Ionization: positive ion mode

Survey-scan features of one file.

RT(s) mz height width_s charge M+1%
987 105.957 1.7e1 9 - -
987 568.581 5.7e1 15 - -
987 554.573 4.4e1 24 - -
987 662.662 3.5e1 3 - -
987 385.297 2.8e1 7 - -
987 763.538 2.0e1 4 - -
987 136.028 1.9e1 3 - -
987 631.600 1.7e1 5 - -
987 517.453 1.5e1 5 - -
988 550.545 3.9e1 5 - -
988 744.596 3.1e1 5 - -
988 510.503 3.0e1 7 - -
988 751.545 2.7e1 5 - -
988 537.514 2.4e1 4 - -
988 663.458 2.2e1 5 - -
988 661.637 1.9e1 6 - -
988 749.548 3.6e1 5 - -
988 626.653 2.0e1 5 - -
988 637.663 1.7e1 4 - -
988 485.397 1.5e1 4 - -
989 652.667 3.2e1 3 - -
989 630.593 3.0e1 7 - -
989 560.524 2.6e1 8 - -
989 611.640 2.3e1 13 - -
989 544.495 2.1e1 14 - -
989 527.546 1.9e1 5 - -
989 597.613 1.9e1 4 - -
989 633.143 1.5e1 4 - -
989 357.271 3.8e1 9 - -
989 664.671 3.0e1 4 - -
989 397.334 2.3e1 8 - -
989 487.364 1.8e1 6 - -
990 705.520 4.1e1 6 - -
990 700.572 4.0e1 6 1 59
990 496.485 3.0e1 8 - -
990 676.678 2.6e1 4 1 54
990 680.706 2.5e1 5 - -
990 547.489 2.3e1 8 - -
990 525.515 2.2e1 9 - -
990 616.158 1.9e1 3 - -
990 927.245 1.5e1 3 - -
990 552.547 5.6e1 9 - -
990 610.627 3.5e1 4 - -
990 660.651 3.2e1 3 - -
990 313.240 3.1e1 15 - -
990 103.960 2.1e1 19 - -
990 706.533 2.1e1 4 - -
990 391.288 2.1e1 4 - -
990 666.690 1.9e1 6 - -
991 627.210 3.5e1 7 - -
991 640.580 2.6e1 4 - -
991 537.530 2.6e1 5 - -
991 633.614 2.3e1 4 - -
991 679.700 2.1e1 6 - -
991 599.514 1.9e1 5 - -
991 473.356 1.8e1 6 - -
991 338.349 5.4e1 8 - -
991 562.543 4.1e1 15 - -
991 445.320 2.5e1 5 - -
991 371.282 2.3e1 7 - -
992 324.332 4.4e1 3 - -
992 550.535 4.3e1 5 - -
992 615.162 4.1e1 7 - -
992 631.131 3.0e1 5 - -
992 385.304 2.9e1 5 - -
992 522.510 2.5e1 3 - -
992 684.635 1.7e1 4 - -
992 646.631 4.6e1 8 - -
992 590.572 4.6e1 8 - -
992 661.490 3.4e1 6 - -
992 399.311 3.1e1 8 - -
992 523.492 2.6e1 5 - -
992 675.673 1.8e1 7 - -
993 638.227 5.5e1 8 - -
993 574.537 4.1e1 18 - -
993 542.575 2.5e1 5 - -
993 613.524 2.2e1 7 - -
993 498.511 2.2e1 4 - -
993 341.269 2.0e1 3 - -
993 484.389 1.8e1 9 - -
993 443.343 2.7e1 12 - -
993 415.304 2.4e1 5 - -
993 496.490 2.1e1 7 - -
993 511.502 2.1e1 3 - -
994 538.530 4.2e1 11 - -
994 406.338 3.7e1 10 - -
994 588.555 3.6e1 4 - -
994 184.988 3.2e1 5 - -
994 630.607 3.1e1 6 - -
994 581.579 3.0e1 5 - -
994 688.688 2.8e1 5 - -
994 508.483 2.3e1 9 - -
994 640.232 2.3e1 6 - -
994 652.690 2.3e1 8 - -
994 556.572 1.6e1 4 - -
994 639.225 3.1e1 7 - -
994 615.549 2.3e1 5 - -
994 273.171 2.3e1 14 - -
994 591.568 2.0e1 3 - -
994 605.593 2.0e1 4 - -
994 112.089 1.9e1 14 - -
994 693.468 1.7e1 6 - -
994 625.662 1.6e1 6 - -
995 619.612 2.7e1 7 - -
995 568.486 2.7e1 7 - -
995 569.589 2.1e1 3 - -
995 751.519 1.8e1 6 - -
995 634.633 5.3e1 24 - -
995 565.553 3.5e1 6 - -
995 670.630 2.3e1 4 - -
996 529.415 3.4e1 4 - -
996 577.558 3.0e1 13 - -
996 676.654 3.0e1 3 - -
996 674.663 2.9e1 8 - -
996 692.709 2.5e1 8 - -
996 429.318 2.4e1 3 - -
996 658.516 1.5e1 6 - -
997 632.611 3.9e1 11 - -
997 602.565 3.1e1 7 - -
997 643.603 2.1e1 6 - -
997 141.000 1.5e1 6 - -
997 650.660 4.5e1 9 - -
997 562.533 3.6e1 6 - -
997 659.653 1.6e1 4 - -
998 596.614 4.6e1 12 1 37
998 622.635 4.5e1 13 - -
998 579.565 3.4e1 5 - -
998 567.566 2.9e1 4 - -
998 656.616 2.2e1 4 - -
998 532.492 1.9e1 7 - -
998 327.256 1.5e1 4 - -
998 501.386 1.5e1 5 - -
998 624.653 3.2e1 9 - -
998 662.660 2.7e1 3 - -
998 553.567 2.6e1 5 - -
998 565.545 2.5e1 3 - -
998 217.110 2.2e1 9 - -
998 494.462 2.2e1 4 - -
998 649.653 2.1e1 8 - -
998 686.667 2.0e1 6 - -
998 184.991 1.9e1 7 - -
998 603.574 1.8e1 5 - -
999 554.568 5.1e1 7 - -
999 401.292 3.9e1 21 - -
999 610.637 3.6e1 4 - -
999 485.395 3.5e1 3 - -
999 660.653 3.3e1 5 - -
999 639.677 1.8e1 6 - -
999 250.188 1.6e1 6 - -
999 663.483 3.0e1 8 - -
999 102.094 2.5e1 2 - -
999 569.579 2.1e1 7 - -
999 572.528 2.1e1 5 - -
999 496.476 1.9e1 6 - -
999 587.532 1.7e1 4 - -
999 526.433 1.5e1 4 - -
1000 429.254 6.1e1 5 - -
1000 167.040 6.1e1 4 - -
1000 606.600 5.2e1 6 - -
1000 357.265 3.8e1 12 - -
1000 494.471 1.8e1 3 - -
1000 575.430 1.7e1 7 - -
1000 533.373 1.6e1 4 - -
1000 705.554 1.5e1 5 - -
1000 582.595 4.7e1 12 - -
1000 636.644 4.1e1 5 - -
1000 143.967 1.8e1 4 - -
1000 570.473 1.6e1 4 - -
1001 578.578 5.4e1 4 1 57
1001 436.360 3.3e1 4 - -
1001 397.336 1.8e1 3 - -
1001 547.506 1.7e1 4 - -
1001 527.545 1.5e1 6 - -
1001 783.581 5.5e1 4 1 56
1001 560.524 2.4e1 5 - -
1002 182.196 4.6e1 28 - -
1002 783.595 4.3e1 5 - -
1002 357.269 4.3e1 15 - -
1002 540.557 3.4e1 6 - -
1002 658.626 3.1e1 3 - -
1002 524.518 3.0e1 7 - -
1002 616.588 2.9e1 3 - -
1002 617.599 2.2e1 5 - -
1002 565.553 2.0e1 3 - -
1002 399.317 3.1e1 7 - -
1002 670.641 2.5e1 6 - -
1002 666.693 2.4e1 4 - -
1002 136.027 1.5e1 12 - -
1003 338.346 4.9e1 10 - -
1003 595.595 2.4e1 3 - -
1003 555.570 2.1e1 3 - -
1003 685.455 2.0e1 6 - -
1003 677.677 1.9e1 6 - -
1003 684.647 1.9e1 6 - -
1003 406.340 3.4e1 4 - -
1003 522.504 3.0e1 14 - -
1003 445.321 2.8e1 12 - -
1003 623.627 2.3e1 4 - -
1003 341.269 1.9e1 8 - -
1004 618.607 4.5e1 6 - -
